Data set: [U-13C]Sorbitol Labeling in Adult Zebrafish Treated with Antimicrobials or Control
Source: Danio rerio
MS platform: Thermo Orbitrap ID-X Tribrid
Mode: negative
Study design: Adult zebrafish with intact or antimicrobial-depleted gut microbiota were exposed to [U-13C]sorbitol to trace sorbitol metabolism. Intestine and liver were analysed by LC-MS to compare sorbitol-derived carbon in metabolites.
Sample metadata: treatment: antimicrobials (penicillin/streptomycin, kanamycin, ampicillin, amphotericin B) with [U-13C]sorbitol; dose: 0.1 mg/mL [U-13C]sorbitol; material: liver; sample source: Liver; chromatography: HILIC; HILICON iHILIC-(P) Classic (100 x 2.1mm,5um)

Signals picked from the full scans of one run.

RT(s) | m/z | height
78 | 145.050 | 6.9e3
78 | 428.247 | 6.5e3
78 | 256.243 | 6.5e3
78 | 311.186 | 5.5e3
78 | 434.294 | 5.0e3
78 | 495.279 | 4.6e3
78 | 352.135 | 4.6e3
78 | 287.186 | 4.5e3
78 | 435.275 | 4.4e3
78 | 327.164 | 4.4e3
78 | 313.202 | 4.2e3
78 | 372.221 | 3.7e3
78 | 418.263 | 2.7e3
78 | 195.139 | 5.1e4
78 | 297.243 | 2.5e4
78 | 352.159 | 1.2e4
78 | 275.201 | 9.1e3
78 | 318.174 | 7.2e3
78 | 482.185 | 5.4e3
78 | 406.263 | 4.3e3
78 | 283.281 | 2.8e3
79 | 450.232 | 4.3e4
79 | 384.185 | 3.1e4
79 | 211.134 | 3.1e4
79 | 247.170 | 1.1e4
79 | 233.154 | 1.0e4
79 | 306.182 | 8.7e3
79 | 251.201 | 8.7e3
79 | 333.193 | 8.5e3
79 | 112.052 | 6.7e3
79 | 291.160 | 5.6e3
79 | 878.592 | 4.2e3
79 | 249.152 | 4.0e3
79 | 428.338 | 3.0e3
79 | 460.237 | 2.0e4
79 | 285.207 | 1.7e4
79 | 269.212 | 7.8e3
79 | 223.134 | 5.6e3
79 | 299.259 | 4.9e3
79 | 303.145 | 4.0e3
79 | 249.186 | 4.0e3
79 | 936.576 | 3.9e3
80 | 326.143 | 8.4e4
80 | 890.591 | 2.7e4
80 | 848.581 | 2.3e4
80 | 426.232 | 1.8e4
80 | 834.507 | 1.4e4
80 | 422.201 | 1.4e4
80 | 404.247 | 1.1e4
80 | 283.257 | 1.0e4
80 | 775.548 | 7.7e3
80 | 255.124 | 7.2e3
80 | 304.158 | 5.6e3
80 | 338.160 | 5.6e3
80 | 824.581 | 5.6e3
80 | 329.233 | 4.8e3
80 | 810.508 | 4.5e3
80 | 209.156 | 3.5e3
80 | 424.216 | 7.2e4
80 | 818.591 | 4.3e4
80 | 850.596 | 3.9e4
80 | 888.575 | 3.0e4
80 | 788.523 | 2.9e4
80 | 816.576 | 2.9e4
80 | 330.138 | 2.3e4
80 | 838.560 | 1.9e4
80 | 844.607 | 1.2e4
80 | 402.232 | 1.1e4
80 | 836.522 | 1.0e4
80 | 841.579 | 1.0e4
80 | 313.148 | 9.4e3
80 | 307.155 | 8.3e3
80 | 846.621 | 7.3e3
80 | 410.200 | 6.5e3
80 | 331.177 | 5.2e3
80 | 277.180 | 3.8e3
80 | 412.216 | 3.5e3
80 | 804.555 | 3.5e3
80 | 247.137 | 3.4e3
80 | 315.181 | 2.9e3
81 | 772.529 | 2.0e4
81 | 862.560 | 1.4e4
81 | 792.576 | 1.3e4
81 | 225.186 | 8.8e3
81 | 388.216 | 5.5e3
81 | 358.169 | 4.7e3
81 | 317.197 | 2.9e3
81 | 721.500 | 2.8e3
81 | 786.508 | 4.4e4
81 | 909.549 | 1.9e4
81 | 770.513 | 1.3e4
81 | 842.591 | 1.2e4
81 | 472.274 | 8.3e3
81 | 386.201 | 7.2e3
81 | 390.232 | 7.2e3
81 | 486.216 | 6.0e3
81 | 555.272 | 4.8e3
82 | 746.513 | 8.4e4
82 | 316.122 | 4.0e4
82 | 834.529 | 3.7e4
